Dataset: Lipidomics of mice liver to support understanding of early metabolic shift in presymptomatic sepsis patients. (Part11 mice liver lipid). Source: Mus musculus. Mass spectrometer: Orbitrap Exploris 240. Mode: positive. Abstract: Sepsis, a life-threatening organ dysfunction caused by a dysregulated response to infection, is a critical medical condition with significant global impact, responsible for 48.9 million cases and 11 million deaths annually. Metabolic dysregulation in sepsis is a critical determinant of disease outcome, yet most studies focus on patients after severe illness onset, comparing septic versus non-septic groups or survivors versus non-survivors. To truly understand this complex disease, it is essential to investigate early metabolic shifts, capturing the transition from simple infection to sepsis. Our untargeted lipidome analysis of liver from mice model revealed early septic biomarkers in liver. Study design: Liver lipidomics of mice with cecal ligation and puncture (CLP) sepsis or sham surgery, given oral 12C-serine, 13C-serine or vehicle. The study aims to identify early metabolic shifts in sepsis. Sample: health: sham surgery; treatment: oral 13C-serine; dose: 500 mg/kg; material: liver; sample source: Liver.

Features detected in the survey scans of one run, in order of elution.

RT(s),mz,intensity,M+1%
630,778.586,3.9e5,-
630,1025.298,3.2e5,-
630,838.526,3.2e5,-
630,937.462,3.1e5,-
630,1204.778,2.5e5,-
630,388.254,2.3e5,-
630,748.543,2.3e5,-
630,1372.964,2.2e5,-
631,1342.926,1.4e6,122
631,787.528,1.0e6,-
631,1040.333,9.6e5,87
631,1432.003,5.0e5,-
631,651.574,4.0e5,-
631,721.507,3.9e5,-
631,964.255,2.6e5,-
631,371.102,2.5e5,-
631,426.343,1.8e5,-
632,694.496,1.0e6,53
632,1019.216,4.5e5,-
632,258.098,2.2e5,-
632,283.175,1.8e5,-
632,876.496,1.7e5,-
632,818.604,1.7e5,-
633,371.241,1.1e6,19
633,663.493,1.0e6,-
633,1021.215,5.6e5,64
633,796.622,5.5e5,51
633,1020.219,5.2e5,-
633,736.475,4.6e5,-
633,1402.000,4.1e5,-
633,236.168,3.4e5,-
633,1275.926,3.2e5,88
633,837.531,2.9e5,-
633,1044.202,2.4e5,-
633,1004.445,2.2e5,-
633,700.587,1.7e5,-
633,744.452,1.5e5,-
633,225.132,1.4e5,-
633,403.754,1.4e5,-
634,679.471,7.6e5,-
634,1039.314,4.0e5,-
634,432.280,2.1e5,-
634,817.554,2.1e5,-
634,734.527,1.9e5,-
634,245.100,1.7e5,-
634,869.497,1.5e5,-
634,1371.962,4.4e5,-
634,537.535,2.4e5,-
634,662.497,1.3e5,-
635,665.497,2.3e5,-
636,820.622,6.7e5,54
636,816.549,3.2e5,-
636,610.625,1.5e5,-
636,540.452,4.1e5,45
636,344.228,1.3e5,-
640,232.928,1.5e5,-
641,984.236,5.1e5,86
642,540.535,2.9e5,37
642,791.614,1.7e5,-
643,214.918,2.6e5,-
645,418.880,1.3e5,-
646,826.622,1.3e5,-
646,1023.636,1.3e5,-
648,824.616,8.2e5,55
650,660.488,1.5e5,-
650,701.465,5.3e5,48
651,337.274,6.6e5,31
651,822.636,3.4e5,53
651,769.456,2.2e5,-
651,1301.943,1.5e5,-
651,656.401,1.3e5,-
652,720.590,9.5e5,53
652,835.219,4.2e5,-
652,675.567,4.1e5,-
652,659.478,3.6e5,-
652,704.516,1.4e5,-
652,834.220,4.6e5,-
652,683.503,3.2e5,51
652,1490.108,2.9e5,-
652,678.549,2.6e5,50
652,236.168,2.5e5,-
652,603.536,1.7e5,-
652,862.630,1.3e5,-
653,599.502,7.2e5,40
653,701.526,1.5e5,-
653,886.484,1.3e5,-
654,202.078,1.5e6,13
654,648.556,7.5e5,50
654,782.505,4.4e5,53
654,836.219,3.4e5,45
654,203.086,3.0e5,-
654,1045.205,2.6e5,94
654,918.473,2.5e5,-
654,635.613,1.8e5,-
654,722.596,1.6e5,-
654,663.496,1.6e5,-
654,858.598,1.4e5,-
654,553.408,1.4e5,-
654,372.244,1.4e5,-
654,1300.012,1.3e5,-
